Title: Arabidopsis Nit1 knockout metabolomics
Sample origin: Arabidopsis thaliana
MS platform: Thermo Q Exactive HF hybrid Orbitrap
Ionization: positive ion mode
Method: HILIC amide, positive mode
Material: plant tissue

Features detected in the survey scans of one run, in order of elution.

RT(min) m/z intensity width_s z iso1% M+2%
7.34 293.0669 6.3e5 3 - - -
7.35 307.0242 7.9e5 3 1 12 11
7.35 86.0602 2.2e6 3 1 4 -
7.35 103.0867 1.9e6 3 - - -
7.36 409.1110 2.6e6 3 1 21 -
7.36 404.1556 2.5e6 3 1 18 -
7.36 263.0531 1.9e6 3 1 9 6
7.36 247.0790 1.5e6 2 1 8 -
7.36 432.1868 7.0e5 3 1 16 -
7.38 181.0585 4.7e6 3 1 7 -
7.38 141.0660 3.8e6 3 1 6 -
7.38 197.0325 1.2e6 3 - - -
7.38 170.0926 5.1e5 3 - - -
7.39 105.0370 2.1e6 1 1 11 13
7.39 380.0780 1.4e6 2 1 12 9
7.40 364.1040 1.5e6 3 1 16 -
7.41 118.0655 1.4e6 2 - - -
7.43 194.1178 9.5e5 15 - - -
7.43 350.0865 7.7e5 2 - - -
7.43 319.1404 5.9e5 2 - - -
7.44 244.0794 1.5e6 11 - - -
7.44 196.0234 1.3e6 9 - - -
7.44 249.0373 1.0e6 9 - - -
7.44 210.1102 5.7e5 9 - - -
7.44 184.0582 5.4e5 3 - - -
7.46 162.0762 3.8e6 3 1 6 -
7.46 89.0710 3.1e6 2 - - -
7.46 233.0634 1.9e6 8 - - -
7.46 559.0954 9.9e5 2 1 25 -
7.46 72.0445 8.0e5 2 - - -
7.46 575.0693 5.4e5 2 - - -
7.49 180.0493 6.8e5 7 - - -
7.50 139.0391 5.6e5 3 - - -
7.51 323.0741 1.3e6 3 - - -
7.51 277.1220 1.2e6 3 1 13 -
7.51 233.0247 9.7e5 4 - - -
7.51 339.0478 7.1e5 3 1 16 -
7.51 527.9836 6.1e5 3 1 7 25
7.51 188.1282 5.4e5 4 - - -
7.52 346.1499 5.6e5 2 1 16 -
7.53 240.1266 2.8e6 3 1 10 6
7.53 469.0983 2.7e6 3 1 16 12
7.53 452.0717 2.3e6 3 1 17 11
7.53 474.0537 1.4e6 3 1 17 13
7.53 394.0969 1.2e6 3 1 15 12
7.53 490.0278 1.1e6 3 1 15 22
7.53 512.0096 1.1e6 3 1 19 19
7.53 497.1296 9.3e5 3 1 13 12
7.53 142.0686 5.7e5 3 - - -
7.53 160.1081 1.1e6 2 - - -
7.53 496.0356 8.8e5 5 1 18 15
7.54 98.0602 2.0e6 2 1 3 -
7.54 399.0692 1.1e6 2 - - -
7.55 383.0952 2.2e6 2 1 22 -
7.55 182.0814 9.6e5 3 - - -
7.55 259.1478 6.7e5 33 - - -
7.56 497.9940 1.7e6 3 1 16 16
7.56 217.0507 1.7e6 5 1 7 -
7.56 104.0707 1.7e6 2 - - -
7.56 236.1317 1.1e6 3 1 10 -
7.56 258.1138 9.1e5 2 - - -
7.57 132.0478 2.4e6 2 - - -
7.57 116.0652 5.6e5 4 - - -
7.59 236.0718 2.4e6 4 1 10 -
7.60 64.0160 5.1e6 3 - - -
7.60 160.0346 4.4e6 3 1 5 -
7.60 362.0706 4.4e6 2 1 15 9
7.60 226.9517 4.0e6 3 - - -
7.60 162.0503 2.0e6 3 - - -
7.60 158.9642 1.4e6 3 - - -
7.60 348.0550 1.1e6 2 - - -
7.60 184.0405 8.0e5 3 - - -
7.61 187.1135 4.2e6 3 1 9 -
7.61 130.0864 3.1e6 4 - - -
7.61 550.0076 2.9e6 2 1 16 12
7.61 221.0035 2.6e6 3 - - -
7.61 177.1562 2.1e6 2 - - -
7.61 111.0918 1.2e6 14 - - -
7.61 446.0224 1.1e6 5 - - -
7.61 218.0283 1.1e6 4 - - -
7.61 242.9856 1.1e6 3 - - -
7.61 617.9948 7.8e5 2 - - -
7.61 116.0657 7.1e5 3 - - -
7.61 200.0178 6.2e5 3 - - -
7.61 154.0299 5.4e5 4 - - -
7.61 180.0494 5.2e5 4 - - -
7.62 162.0584 4.8e6 3 - - -
7.62 104.0707 4.0e6 3 - - -
7.62 276.0032 2.5e6 5 1 6 15
7.62 468.0043 2.3e6 5 1 10 16
7.62 240.0505 2.2e6 7 - - -
7.62 114.0374 1.9e6 5 - - -
7.62 342.1763 1.6e6 6 - - -
7.62 366.0655 1.1e6 4 - - -
7.62 424.0406 1.0e6 4 - - -
7.62 441.0682 9.4e5 6 - - -
7.62 164.0199 6.0e5 2 - - -
7.62 138.0527 2.3e6 2 - - -
7.62 136.0792 7.0e5 3 - - -
7.63 215.1393 2.1e6 7 - - -
7.63 130.0322 1.4e6 5 - - -
7.63 210.1104 6.6e5 2 - - -
7.63 169.0489 5.1e5 4 - - -
7.64 72.0809 3.3e6 7 - - -
7.64 217.0508 2.0e6 4 - - -
7.64 162.1126 9.6e5 4 - - -
7.64 86.0601 9.4e5 4 - - -
7.64 128.0529 8.6e5 5 - - -
7.64 147.0631 7.0e5 7 - - -
7.64 286.1402 5.8e5 5 - - -
7.64 344.0837 3.1e6 5 1 16 -
7.64 182.0305 2.8e6 5 - - -
7.64 154.1678 1.9e6 5 - - -
7.64 696.1779 1.6e6 5 1 33 -
7.64 257.0633 1.4e6 3 - - -
7.64 87.0442 1.3e6 3 - - -
7.64 212.0531 1.3e6 3 - - -
7.64 240.0845 1.3e6 4 - - -
7.64 261.1269 5.5e5 3 - - -
7.64 158.0674 5.4e5 5 - - -
7.65 213.0372 4.8e6 3 1 8 -
7.65 129.0369 2.8e6 8 - - -
7.65 98.0602 2.7e6 8 - - -
7.65 364.0862 2.5e6 2 1 8 -
7.65 81.0216 2.3e6 5 - - -
7.65 162.0406 2.3e6 5 - - -
7.65 87.0264 1.5e6 6 - - -
7.65 81.0231 1.5e6 5 - - -
7.65 316.1605 1.4e6 3 - - -
7.65 308.1222 1.3e6 3 1 12 -
7.65 298.1149 6.8e5 2 - - -
7.65 211.0692 5.9e5 3 - - -
7.65 210.0375 5.6e5 2 - - -
7.65 205.0686 5.5e5 4 - - -
7.66 160.0969 3.1e6 4 1 11 -
7.66 347.1317 2.8e6 4 1 13 -
7.66 163.0901 2.0e6 8 - - -
7.66 101.0421 1.7e6 8 - - -
7.66 342.1044 1.4e6 2 - - -
7.66 61.0109 9.2e5 6 - - -
7.66 483.1138 6.5e5 5 - - -
7.66 246.0975 5.3e5 2 - - -
7.66 218.1025 1.2e6 5 - - -
7.66 198.0975 6.9e5 5 - - -
7.66 149.0745 5.4e5 3 - - -
7.67 66.1156 7.9e5 1 - - -
7.67 77.0389 6.7e5 2 - - -
7.68 227.1392 2.6e6 4 1 12 -
7.68 263.0741 2.0e6 4 - - -
7.68 193.1185 1.7e6 3 - - -
7.68 337.0899 1.5e6 3 - - -
7.68 113.1074 1.4e6 19 - - -
7.68 175.1405 1.3e6 3 - - -
7.68 466.0463 1.3e6 3 - - -
7.68 304.1415 8.4e5 2 - - -
7.68 92.0370 8.4e5 3 - - -
7.68 69.2708 7.3e5 2 - - -
7.68 255.1077 6.9e5 3 - - -
7.68 364.1072 6.0e5 2 - - -
7.68 68.1298 5.6e5 1 - - -
7.68 348.1125 5.2e5 1 - - -
7.68 256.0818 1.6e6 3 - - -
7.68 102.1279 1.2e6 18 - - -
7.68 272.1342 1.1e6 3 - - -
7.68 278.0638 7.1e5 2 - - -
7.68 302.1349 5.7e5 4 - - -
7.69 191.1214 2.5e6 7 - - -
7.69 300.1656 1.7e6 3 1 15 -
7.69 260.1151 1.5e6 3 - - -
7.69 159.1667 7.7e5 2 - - -
7.70 228.1081 1.2e6 4 - - -
7.70 143.0817 8.5e5 3 - - -
7.71 249.0373 4.5e6 4 1 7 7
7.71 118.0652 1.9e6 15 - - -
7.71 247.1001 1.3e6 3 - - -
7.71 144.9823 7.3e5 48 - - -
7.71 427.1638 7.1e5 2 - - -
7.72 88.0758 2.9e6 12 - - -
7.72 163.1330 2.2e6 28 - - -
7.72 442.0851 6.6e5 2 - - -
7.72 166.1164 6.1e5 2 - - -
7.72 325.1397 2.2e6 3 1 17 -
7.72 144.0843 2.1e6 2 - - -
7.72 135.0475 2.0e6 2 - - -
7.72 175.1079 1.2e6 3 - - -
7.72 187.0790 1.0e6 3 - - -
7.72 356.1200 8.7e5 3 - - -
7.72 458.0588 8.4e5 2 - - -
7.73 474.0327 7.6e5 2 1 13 25
7.73 647.1581 7.2e5 3 1 30 -
7.73 524.1379 6.2e5 2 1 21 -
7.75 98.0602 2.1e6 2 1 5 -
7.75 233.1862 6.2e5 14 - - -
7.75 240.1266 6.1e5 7 - - -
7.75 213.1238 5.3e5 7 - - -
7.75 203.0528 3.8e6 2 1 6 -
7.75 219.0268 1.4e6 2 - - -
7.75 333.1160 8.3e5 5 - - -
7.75 307.1005 5.9e5 2 - - -
7.75 202.1189 5.5e5 6 - - -
7.75 130.1592 5.4e5 49 - - -
7.76 445.0270 1.4e6 3 1 18 13
7.76 148.0249 1.2e6 3 - - -
7.76 461.0012 1.1e6 3 1 15 21
7.76 205.1185 8.0e5 3 - - -
7.76 77.5177 5.4e5 3 - - -
7.77 132.0479 1.8e6 4 - - -
7.78 240.1709 5.1e5 3 - - -
7.79 400.1468 5.5e5 3 1 21 -
7.79 334.1877 5.1e5 2 - - -
7.80 127.0503 4.8e6 3 1 5 -
7.80 231.1705 1.4e6 2 1 11 -
7.81 321.1159 2.0e6 2 1 12 -
7.81 337.0898 1.0e6 2 1 10 -
7.82 187.1079 1.0e6 2 1 18 -
7.82 220.1181 9.1e5 3 1 10 -
7.82 468.2346 6.6e5 2 1 22 -
7.82 92.0370 6.4e5 3 - - -
7.82 382.1725 1.1e6 2 1 18 -
7.82 308.0535 6.4e5 2 - - -
7.83 163.1330 2.3e6 17 - - -
7.83 67.5228 1.1e6 3 - - -
7.83 323.1639 1.0e6 3 1 14 -
7.83 235.1113 8.5e5 3 1 11 -
7.83 292.0795 7.6e5 3 - - -
7.83 67.5240 6.6e5 3 - - -
7.85 88.0758 2.8e6 8 - - -
7.85 437.1494 2.0e6 3 1 20 -
7.85 261.1084 1.3e6 3 1 9 -
7.85 459.1314 5.6e5 3 1 22 -
7.85 214.0993 5.5e5 3 - - -
7.86 229.0322 9.9e5 8 - - -
7.86 77.0390 5.4e5 27 - - -
7.87 222.1161 3.4e6 3 1 10 5
7.87 314.1825 1.5e6 3 1 13 -
7.87 213.0985 9.9e5 2 - - -
7.87 111.0918 5.7e5 38 - - -
7.88 464.2872 2.6e6 2 1 26 -
7.88 484.1431 1.2e6 2 1 25 -
7.88 355.1140 1.2e6 2 - - -
7.88 377.0960 8.6e5 2 1 18 -
7.88 300.1081 7.7e5 3 - - -
7.88 500.1172 6.4e5 3 1 26 -
7.88 260.0720 5.1e5 2 - - -
7.89 244.1658 1.2e6 3 1 12 -
7.90 200.1032 6.6e5 2 - - -
7.90 88.0758 2.8e6 3 - - -
7.90 220.1181 1.9e6 2 1 8 -
7.90 292.2022 1.4e6 6 1 20 -
7.91 169.0973 1.6e6 8 1 7 -
7.91 431.1850 5.7e5 4 1 21 -
7.92 248.1131 4.8e6 2 1 13 -
7.92 230.1026 1.9e6 2 - - -
7.92 180.0690 1.0e6 4 1 7 -
7.92 228.0980 8.0e5 2 1 11 -
7.92 204.0869 7.7e5 3 - - -
7.93 234.1087 1.1e6 3 - - -
7.93 321.1160 6.5e5 3 - - -
7.93 217.1548 5.5e5 2 - - -
7.94 161.0922 3.5e6 4 1 7 -
7.95 227.1141 3.5e6 3 1 8 -
7.95 132.0768 2.3e6 3 1 5 -
7.95 173.0516 6.4e5 2 - - -
7.95 157.0778 6.1e5 2 - - -
7.96 252.1444 4.6e6 3 1 11 -
7.96 189.1236 3.8e6 3 1 8 -
7.96 136.0927 2.5e6 3 1 2 -
7.96 323.1241 2.1e6 3 1 14 -
7.96 258.1452 9.3e5 3 - - -
7.96 212.1033 5.6e5 2 - - -
7.96 117.0851 5.3e5 2 - - -
7.97 178.9928 6.7e5 9 - - -
7.97 144.0657 2.0e6 3 1 9 -
7.97 86.0602 1.3e6 2 - - -
7.97 206.0848 8.6e5 3 - - -
7.97 286.1765 8.3e5 3 1 17 -
7.98 118.0652 1.8e6 5 - - -
7.98 303.1378 9.2e5 2 1 19 -
7.98 365.1825 8.2e5 3 - - -
7.98 278.1238 6.3e5 3 - - -
7.98 147.0223 5.7e5 3 - - -
7.99 332.1456 4.0e6 2 1 14 -
7.99 648.1423 3.4e6 5 1 31 8
7.99 116.0708 2.1e6 4 - - -
7.99 249.0374 1.7e6 4 - - -
7.99 185.1763 1.4e6 2 - - -
7.99 170.1177 1.2e6 7 1 13 -
7.99 188.1283 1.1e6 5 1 9 -
7.99 158.1653 1.0e6 2 - - -
7.99 351.1266 8.0e5 2 - - -
7.99 357.2137 7.5e5 2 1 15 -
7.99 337.1398 7.3e5 2 - - -
7.99 300.1292 7.2e5 2 - - -
7.99 245.1135 7.0e5 3 - - -
7.99 229.0323 5.4e5 3 - - -
8.00 304.1773 3.3e6 2 1 16 -
8.00 198.0876 1.6e6 2 - - -
8.00 265.0679 9.4e5 4 1 13 -
8.01 256.0820 5.8e5 3 1 12 -
8.02 214.0802 7.6e5 13 - - -
8.03 129.1023 1.5e6 15 1 8 -
8.04 275.1241 2.1e6 3 1 11 -
8.04 88.0758 2.8e6 15 - - -
8.04 374.1662 2.1e6 2 1 14 -
8.04 330.1762 1.8e6 3 1 15 -
8.04 122.0813 5.7e5 3 - - -
8.05 302.1450 3.6e6 3 1 12 2
8.05 408.0998 3.5e6 2 1 15 7
8.05 148.0969 1.5e6 3 1 6 -
8.05 205.1185 1.4e6 3 1 12 -
8.05 266.1601 1.3e6 2 1 13 -
8.05 123.0653 1.1e6 3 - - -
8.05 183.0743 1.1e6 4 - - -
8.05 144.0657 1.0e6 3 1 7 -
8.05 285.1184 9.7e5 3 1 14 -
8.05 265.1220 9.7e5 3 1 10 -
8.05 391.0732 7.8e5 2 1 23 -
8.05 480.1211 6.3e5 3 - - -
8.06 429.0292 2.9e6 3 1 15 12
8.06 130.0500 8.5e5 1 - - -
8.07 212.0227 9.4e5 2 - - -
8.08 258.1188 1.9e6 3 1 8 -
8.08 351.1267 8.2e5 3 1 12 -
8.08 223.0816 6.5e5 3 1 11 -
8.08 130.0500 3.7e6 2 1 6 -
8.08 192.0691 3.3e6 3 1 8 -
8.08 146.0812 1.6e6 3 1 6 -
8.08 395.1931 1.2e6 4 1 22 -
8.08 233.1862 5.5e5 7 1 14 -
8.09 191.1028 2.8e6 3 1 8 -
8.09 880.0809 8.9e5 4 - - -
8.10 879.8804 1.0e6 4 - - -
8.10 879.6795 7.4e5 4 1 33 -
8.10 880.2812 6.8e5 4 - - -
8.11 134.0973 2.0e6 2 - - -
8.11 158.0272 4.8e6 5 - - -
8.11 159.0766 4.3e6 3 - - -
8.11 231.0550 6.7e5 4 - - -
8.11 83.0605 6.6e5 3 - - -
8.11 429.1330 5.4e5 3 1 23 -
8.12 189.1236 3.1e6 3 1 8 -
8.12 404.1767 1.1e6 3 - - -
8.12 112.0871 7.7e5 3 - - -
8.13 197.0899 4.8e6 3 1 7 -
8.13 233.0923 4.2e6 4 1 13 -
8.13 213.0639 2.6e6 3 1 10 10
8.13 217.1186 1.8e6 2 1 8 -
8.13 287.0699 1.1e6 2 1 16 -
8.13 200.1760 7.1e5 2 - - -
8.13 112.0758 6.8e5 2 - - -
8.13 185.1762 5.8e5 2 - - -
8.13 70.0653 5.7e5 3 - - -
8.13 116.0708 1.4e6 11 - - -
8.13 84.0445 1.1e6 3 - - -
8.13 142.0476 8.3e5 4 - - -
8.13 164.0920 6.3e5 3 - - -
8.13 188.0919 5.3e5 2 - - -
8.14 248.0322 3.1e6 3 - - -
8.14 230.0824 1.4e6 4 - - -
8.14 232.0583 1.2e6 2 - - -
8.14 210.0963 1.2e6 3 - - -
8.14 162.0949 1.0e6 3 - - -
8.14 329.1348 1.0e6 2 - - -
8.14 330.1396 9.7e5 3 - - -
8.14 280.0853 9.2e5 3 - - -
8.14 164.0708 6.0e5 3 - - -
8.14 306.0488 5.9e5 3 - - -
8.15 77.0390 5.7e5 2 - - -
8.16 173.0923 5.1e6 2 1 8 -
8.16 187.1079 1.4e6 3 - - -
8.16 227.1006 8.1e5 4 - - -
8.16 246.0563 7.7e5 4 - - -
8.16 243.0745 6.0e5 4 - - -
8.16 564.1986 5.8e5 3 - - -
8.16 177.0872 5.3e5 3 - - -
8.17 184.0719 4.9e6 2 1 7 -
8.17 249.0373 4.0e6 6 1 9 -
8.17 203.1141 2.9e6 2 1 7 21
8.17 286.0925 2.3e6 5 1 14 -
8.17 293.0846 1.6e6 2 1 10 -
8.17 219.0978 1.3e6 4 1 10 106
8.17 335.0953 1.1e6 5 1 14 -
8.17 229.0322 9.7e5 2 - - -
8.17 193.0821 9.1e5 7 1 15 -
8.17 351.0693 8.6e5 4 1 16 -
8.17 156.1133 8.5e5 47 - - -
8.17 245.0060 7.4e5 2 - - -
8.17 92.0370 5.9e5 2 - - -
8.18 244.0948 2.3e6 3 1 7 -
8.18 305.0273 7.1e5 3 - - -
8.18 289.0533 6.9e5 3 - - -
8.18 79.0213 6.2e5 12 - - -
8.19 74.0603 1.9e6 3 - - -
8.19 365.1059 1.3e6 4 1 15 -
8.20 74.0965 3.1e6 7 - - -
8.20 247.1291 7.1e5 3 - - -
8.20 165.0872 6.9e5 6 - - -
8.20 381.0798 6.8e5 4 - - -
8.20 307.1324 5.3e5 2 - - -
8.21 88.0758 3.0e6 10 - - -
